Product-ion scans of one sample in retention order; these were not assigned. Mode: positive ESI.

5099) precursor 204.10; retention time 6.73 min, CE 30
161.26 100
97.29 84
155.27 82

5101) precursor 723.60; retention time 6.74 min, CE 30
225.26 100
84.33 62
282.26 60
50.64 58
267.98 52
65.37 52
183.93 50
584.76 50
336.78 49
433.51 48
228.37 48
63.98 48
60.47 47
107.39 47
108.19 47
62.80 46
63.63 46
59.18 46
703.71 46
62.61 46
65.32 45
168.72 45

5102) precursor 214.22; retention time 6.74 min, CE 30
71.20 100
68.15 100
82.65 94
118.68 92
108.77 90
114.16 88
70.92 86
108.26 85
73.08 85
50.78 84
84.49 83
79.95 82
211.51 82
162.24 81
66.27 74

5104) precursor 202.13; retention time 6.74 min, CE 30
84.34 100
68.03 98
68.02 91
142.16 91
77.17 90
97.02 87
115.34 85
62.77 84
143.31 82
62.88 80
52.90 77
65.31 77
53.46 70

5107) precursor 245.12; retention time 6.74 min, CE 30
223.86 100
101.53 45
212.02 44
62.58 41

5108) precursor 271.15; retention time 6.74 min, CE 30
224.95 100
72.40 37
148.42 35
65.22 34
267.14 33
127.73 32
191.32 31
61.89 31
133.96 31
86.55 31
65.20 30
65.38 29
115.26 28
161.47 27

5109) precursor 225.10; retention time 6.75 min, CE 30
221.95 100
68.05 34
107.41 30
62.81 30
62.75 28
60.34 28
67.97 26
156.63 25
145.45 25
174.30 25
125.92 24
139.44 24
93.30 23
56.58 23
106.28 22
87.00 22
65.34 21
218.21 21

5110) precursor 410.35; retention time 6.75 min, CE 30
225.17 100
62.72 64
67.92 58
125.11 58
65.21 55
65.28 54
65.14 51
238.49 51
111.68 50
134.22 50
55.73 49
91.08 49
65.29 47
102.91 47
51.69 46
277.43 46
73.55 45
201.41 45
65.56 44
158.57 44
88.11 43
181.09 42

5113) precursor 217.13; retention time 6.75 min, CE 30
92.66 100
65.38 91
65.41 89
106.25 87
99.07 86
142.74 86
79.27 84
60.83 83
101.89 78
105.48 77
80.73 75

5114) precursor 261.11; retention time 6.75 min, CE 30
225.35 100
77.19 67
68.05 67
92.67 63
52.12 62
70.91 60
152.58 59
87.41 59
182.93 57
189.79 57
65.36 57
68.03 57
67.95 56
102.08 52
80.04 52
225.36 52
102.15 51
134.25 51
55.97 51
56.73 49
65.37 48

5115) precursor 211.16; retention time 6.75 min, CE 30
73.93 100
62.82 94
59.58 86
99.58 85
197.25 82
63.09 78
65.05 73
52.35 72
65.29 71
106.25 70
56.36 68

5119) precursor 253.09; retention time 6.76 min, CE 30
222.62 100
222.60 46
65.45 32
77.26 31
107.57 31
147.28 31
62.89 31
239.84 30
147.39 30
65.43 30
68.04 30
94.49 30
88.94 29
189.10 28
63.50 28
81.12 28
87.79 28
198.83 27
109.87 27
150.72 27
132.47 27
114.44 26

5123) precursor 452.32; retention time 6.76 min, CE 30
221.59 100
65.95 23
144.96 22
82.97 21
63.44 21
87.24 21
99.85 20
70.97 20
151.41 20
80.68 19
160.20 19
65.98 19
69.33 18
126.85 18
65.96 17
58.05 17

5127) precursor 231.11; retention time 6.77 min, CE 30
73.91 100
65.31 89
175.70 87
62.77 79
73.75 79
104.15 78
117.67 76
61.12 72
62.71 71
88.27 71
64.74 60

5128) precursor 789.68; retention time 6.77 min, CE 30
221.71 100
408.95 37
301.49 34
70.79 27
91.07 27
302.50 26
62.90 26
223.03 25
107.77 25
409.56 25
80.69 25
213.16 24
101.09 24
297.43 23
96.12 23
68.00 23
102.17 23
56.05 22
64.68 22
57.90 21
108.39 20

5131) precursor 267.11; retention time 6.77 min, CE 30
221.29 100
68.22 15
68.19 15
58.50 15
67.32 15
58.16 14
150.34 14
173.94 14
202.48 14
112.40 14
133.30 13
262.28 13
77.45 13
107.55 13
153.36 13
133.74 13
64.31 13
139.76 12

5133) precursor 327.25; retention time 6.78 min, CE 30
221.19 100
221.20 75
301.49 44
71.01 28
50.54 26
164.33 24
68.10 24
127.73 23
148.26 23
245.70 23
94.87 23
126.23 23
65.44 23
101.04 23
61.95 23
103.92 23
54.39 22
163.90 22
178.62 22
172.43 22
229.25 22
172.14 21

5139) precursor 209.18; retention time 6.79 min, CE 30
61.19 100
71.00 95
62.82 95
65.41 93
70.98 90
90.08 87
93.72 86
66.19 86
174.59 86
80.93 84
118.94 81
56.98 80
55.14 74
51.84 73

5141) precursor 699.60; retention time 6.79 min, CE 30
301.49 100
507.63 51
491.02 47
120.25 46
187.82 46
507.95 44
442.99 44
108.39 43
279.73 42
63.18 42
242.67 42
111.63 41
176.89 41
99.46 41
258.09 41
65.94 41
334.44 41
54.49 40
56.48 40
51.97 40
51.91 40
98.77 40

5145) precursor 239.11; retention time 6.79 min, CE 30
225.62 100
62.74 63
68.00 59
222.69 58
134.27 57
65.31 56
77.41 56
53.37 55
187.86 52
65.26 52
84.01 52
56.56 51
60.41 50
70.86 50
84.36 49
59.75 48
63.43 46

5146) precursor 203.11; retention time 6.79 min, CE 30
70.91 100
68.04 99
115.26 98
73.93 95
80.70 95
65.40 94
73.96 92
152.27 91
142.14 90
62.77 90
74.20 87
140.19 84
77.82 81
81.73 81
65.35 81
80.68 80
92.54 79
141.50 79
87.67 77
58.93 75
84.39 75
88.54 75

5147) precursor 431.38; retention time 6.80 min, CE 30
221.75 100
221.74 34
301.49 25
317.60 21
412.03 21
289.78 20
113.55 20
115.26 19
174.96 19
68.62 19
83.10 19
331.04 19
58.67 18
210.05 18
93.36 18
60.99 18
77.88 18
55.78 17
135.19 17
66.64 17
52.72 17
66.18 17

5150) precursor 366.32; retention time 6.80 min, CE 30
223.25 100
301.49 70
69.43 69
80.65 64
118.60 64
73.97 56
141.18 56
71.48 51
181.27 50
97.31 49
139.24 49
73.04 48
57.63 47
64.29 45
81.44 44
62.93 44

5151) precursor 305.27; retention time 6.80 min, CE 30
221.98 100
301.49 60
221.96 45
62.84 35
65.38 32
114.15 31
68.05 30
70.91 30
135.46 29
84.40 29
102.09 29
239.85 28
165.69 28
84.16 27
92.71 26
67.98 26
62.88 26
72.24 26
73.96 26
56.32 25
97.09 25
62.89 23

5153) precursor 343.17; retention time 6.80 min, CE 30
222.69 100
222.70 49
77.85 42
231.76 38
68.64 38
63.36 37
65.90 36
251.21 36
254.96 34
222.46 34
301.49 34
68.61 33
186.08 33
64.59 33
249.10 32
58.63 31
68.61 31
77.88 31
182.72 31
53.08 31
55.78 30
58.65 30

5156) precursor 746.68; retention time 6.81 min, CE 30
221.05 100
221.04 64
301.48 47
65.55 24
65.60 24
65.63 24
719.29 24
168.06 23
399.18 23
97.42 23
117.73 22
128.93 22
55.64 21
85.55 21
106.59 21
81.41 21
60.60 20
56.24 20
212.80 20
57.03 19
211.67 19
65.51 19

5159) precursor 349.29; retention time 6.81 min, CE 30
222.61 100
301.49 33
279.95 28
222.63 27
219.98 26
63.40 25
65.98 25
69.93 25
63.52 25
50.66 25
68.67 24
55.73 24
53.06 24
50.97 22
53.96 22
57.18 22
58.67 21

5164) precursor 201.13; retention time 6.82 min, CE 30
62.73 100
67.98 73
77.09 71
67.94 71
135.14 69
111.27 69
130.85 66
121.87 66
51.73 65
85.48 63
88.56 59

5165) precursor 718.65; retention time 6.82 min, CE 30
301.48 100
60.77 38
225.49 37
121.99 35
709.88 32
126.78 32
112.06 30
58.58 28

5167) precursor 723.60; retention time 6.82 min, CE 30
222.99 100
70.84 26
77.25 25
70.24 25
70.95 23
301.48 23
133.27 23
479.70 23
102.94 22
68.13 21
72.29 21
65.37 21
115.54 21
65.32 21
77.29 20
62.86 20
60.91 20
53.58 20
61.10 20
88.41 19
59.76 19

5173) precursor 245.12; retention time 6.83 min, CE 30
220.75 100
220.77 51
65.61 18
177.89 18
102.45 18
68.29 18
68.17 18
65.53 18
62.66 17
55.78 17
88.61 17
60.24 16
103.11 16
88.68 16
109.22 16
62.92 14

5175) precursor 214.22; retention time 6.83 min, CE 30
109.92 100
100.52 100
65.42 96
150.19 96
88.58 96
145.34 94
68.05 93
101.57 90
96.59 89
75.43 86
50.77 84
98.26 84
124.05 83

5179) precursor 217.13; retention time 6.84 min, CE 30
62.84 100
65.23 79
70.99 76
187.76 75
125.04 73
134.18 72
63.39 72
84.47 70
58.19 69
74.80 69
153.01 69
70.98 68
68.08 66
169.96 65
50.86 65
166.44 63
80.70 62
52.05 61
65.36 61
64.60 58

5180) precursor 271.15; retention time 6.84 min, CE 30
224.95 100
119.15 44
239.73 44
116.05 43
92.60 41
65.31 41
56.51 41
113.55 40
73.77 38
93.12 36
192.48 35
61.40 35
62.82 35
66.36 35
138.47 34
77.08 34
77.19 34
52.94 32

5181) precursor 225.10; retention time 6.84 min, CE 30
62.80 100
162.08 96
67.99 93
108.67 86
169.39 85
181.67 83
210.97 79
65.34 79
65.29 77
51.47 76
191.51 76

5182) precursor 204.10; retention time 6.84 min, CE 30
51.73 100
102.09 97
131.45 96
117.32 95
59.14 94
73.93 92
132.84 91
133.17 90
101.17 89
201.97 88
195.29 87
77.12 86
65.28 83
83.36 82
172.25 81
55.20 81
68.17 78

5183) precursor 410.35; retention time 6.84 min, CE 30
221.94 100
221.95 65
301.48 48
58.76 34
147.91 32
88.72 31
301.50 31
210.97 30
61.07 30
57.03 29
88.73 29
98.05 29
77.95 29
77.79 28
56.00 27
66.25 25
56.14 25

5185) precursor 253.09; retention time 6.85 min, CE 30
224.07 100
86.96 37
228.24 36
62.46 35
161.91 34
67.70 34
114.06 34
234.99 34
139.16 34
119.00 34
76.09 33
70.58 33
62.05 32
119.59 32
92.23 31
62.48 31
158.51 31
186.57 31
123.14 30
70.85 30
56.58 30
130.17 29

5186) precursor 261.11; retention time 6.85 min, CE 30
225.35 100
64.95 48
213.54 45
163.91 45
137.40 45
62.50 44
80.04 44
96.88 43
63.53 42
67.75 42
209.20 42
65.02 41
135.74 41
139.37 41
92.11 41
226.08 41
76.84 41
166.44 40
57.81 39
147.82 39
71.40 39
73.66 38

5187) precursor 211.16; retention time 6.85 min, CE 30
92.63 100
197.65 98
125.37 98
194.29 91
59.32 90
83.96 85
80.99 84
60.01 82
82.62 80
83.15 79
53.52 77
51.41 74
54.05 73

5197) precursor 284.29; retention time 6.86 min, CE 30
224.78 100
68.10 34
68.06 31
261.31 30
214.73 30
67.38 29
75.94 28
214.69 28
71.74 28
88.19 28
125.74 28
65.35 27
51.59 27
220.84 27
82.10 27
65.11 26
91.82 26
126.41 26
62.79 25
65.44 25
65.20 25
66.21 24

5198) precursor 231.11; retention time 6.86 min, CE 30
223.95 100
65.35 42
65.37 41
117.76 38
101.68 36
87.72 33
81.74 33
79.78 33
172.81 31
50.49 31
81.20 30
112.22 29
86.65 28
77.26 27

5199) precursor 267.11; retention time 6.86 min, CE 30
144.90 100
101.39 93
60.88 88
62.77 84
70.94 84
107.44 82
64.40 82
68.89 78
79.76 75
74.00 73

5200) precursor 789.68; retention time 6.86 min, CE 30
221.71 100
221.73 55
301.48 53
68.05 44
157.64 36
301.50 34
65.42 34
235.48 33
157.10 33
173.09 32
741.25 32
352.50 32
509.42 32
498.78 32
73.93 32
315.28 32
367.88 31
708.88 31
90.02 30
304.34 30
180.63 30
73.96 29

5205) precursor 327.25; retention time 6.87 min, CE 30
225.65 100
102.10 90
100.75 70
67.93 69
121.25 68
105.16 68
301.49 67
107.15 66
75.02 65
72.50 65
64.93 64
62.13 63
265.03 61
156.48 60
160.20 60
65.14 60
251.35 59
65.36 59
90.83 59
144.84 58
76.03 58
62.84 57

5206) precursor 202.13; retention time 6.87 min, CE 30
113.26 100
70.91 89
188.29 86
66.79 83
66.27 80
70.95 80
133.73 79
65.29 79
93.94 78
165.45 77
77.22 73
102.81 72
56.02 71
60.44 70
58.71 70
102.73 68
65.18 68
54.55 66

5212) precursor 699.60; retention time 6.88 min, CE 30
225.41 100
225.42 91
594.08 81
191.22 77
72.95 77
65.28 76
661.82 76
80.52 75
299.70 73
90.66 73
301.15 73
103.38 70
105.15 70
99.38 69
484.93 69
268.37 68
82.44 67
65.20 65
59.50 64
75.89 62
54.27 57

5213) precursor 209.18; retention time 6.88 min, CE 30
65.94 100
77.77 97
63.38 96
65.81 93
63.24 92
84.31 87
57.63 81
101.81 78
76.06 76
193.86 71

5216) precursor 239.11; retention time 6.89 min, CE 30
225.61 100
65.37 83
68.04 65
175.92 62
65.35 61
70.79 57
92.23 57
184.56 57
66.56 55
103.40 52
57.88 52
61.35 51
65.29 51
161.94 51
184.64 51
122.74 49
54.47 47
57.76 46
60.43 44

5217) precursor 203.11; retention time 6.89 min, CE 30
172.18 100
73.98 99
65.29 94
145.75 89
136.19 87
54.30 87
129.69 87
109.18 87
84.28 86
60.07 85
62.75 77
65.31 76
147.66 76
61.29 74
126.11 74
64.98 73

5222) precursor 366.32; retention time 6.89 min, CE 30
223.25 100
70.98 27
89.73 27
107.56 26
80.77 26
60.50 26
59.48 25
157.26 25
148.37 24
102.24 24
68.20 24
65.44 23
138.50 23
298.00 23
58.25 23
242.13 22
52.38 22
59.73 22
104.85 21
114.88 21
79.13 21
65.50 21

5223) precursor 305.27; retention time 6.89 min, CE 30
221.07 100
221.05 81
301.48 44
68.23 36
71.15 34
65.53 28
71.13 28
77.39 27
71.08 27
65.49 26
170.64 26
236.19 26
92.83 26
301.50 26
62.94 25
71.06 24
65.42 24
106.17 24
68.25 23
260.67 23
262.25 23
94.57 22

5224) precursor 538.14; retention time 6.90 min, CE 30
221.98 100
301.48 28
457.90 27
77.37 24
357.53 23
439.25 20
121.61 20
253.80 20
68.98 20
77.37 20
68.12 20
265.89 19
353.22 19
119.57 19
65.45 19
174.72 19
87.59 19
65.46 18
65.32 18

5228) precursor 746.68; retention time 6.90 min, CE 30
221.05 100
301.50 29
160.01 21
534.93 17
386.84 16
728.55 16
65.46 16
59.06 15
128.32 15
618.10 15
65.49 15
369.22 15
59.86 15
106.82 15
133.34 15
129.28 15
63.43 14
163.90 14
377.96 14
63.20 14
465.92 14
192.15 14

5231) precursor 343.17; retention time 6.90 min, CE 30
222.70 100
97.81 29
66.02 28
87.30 27
260.50 27
63.47 27
54.50 27
116.37 26
231.65 26
167.78 26
130.91 26
52.27 25
65.61 25
53.31 25
136.42 24
111.12 24

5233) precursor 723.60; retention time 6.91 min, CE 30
221.11 100
301.49 43
73.77 25
279.48 25
302.65 23
188.49 23
624.04 23
71.09 23
80.97 23
349.96 22
551.97 22
356.85 21
723.59 21
140.36 21
77.30 21
73.77 21
378.57 21
65.36 20
74.12 20
264.48 20
62.95 20
186.65 19

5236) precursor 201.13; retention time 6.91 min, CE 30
77.16 100
68.01 99
77.18 87
60.35 85
107.38 84
154.12 84
133.64 81
87.31 80
70.86 80
127.55 72
53.04 68

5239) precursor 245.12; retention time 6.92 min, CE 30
223.00 100
80.63 38
73.95 35
84.41 33
177.85 33
65.44 33
68.10 32
62.83 32
84.43 31
113.57 31
80.62 31
233.80 31
69.20 29
50.61 29
217.96 28
51.69 28
210.70 27
71.98 27
62.36 26
55.61 26

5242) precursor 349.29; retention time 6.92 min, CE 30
301.49 100
70.85 39
62.73 38
97.13 38
175.72 37
62.76 36
170.71 36
101.96 35
250.31 35
90.54 35
294.53 35
65.29 34
65.29 34
133.12 34
111.90 34
80.61 34
73.90 33
65.27 33
66.68 33
80.53 33
164.67 33
57.22 32

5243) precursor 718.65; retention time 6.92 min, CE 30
301.50 100
301.48 96
63.29 57
63.29 56
51.67 48
274.36 47
77.73 44
204.30 44
214.89 43
151.83 42
89.04 41
230.16 41
71.53 41
105.86 41
134.40 40

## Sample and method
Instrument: Thermo Q Exactive HF-X Orbitrap
Sample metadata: method: reversed phase C30, polarity switching; run type: pooled QC; material: Blood (plasma); sample source: Plasma VLDL Fraction; chromatography: Reversed phase; Thermo Accucore C30 (150 x 2.1 mm, 2.6 µm); sec fraction: QC Pool
Project: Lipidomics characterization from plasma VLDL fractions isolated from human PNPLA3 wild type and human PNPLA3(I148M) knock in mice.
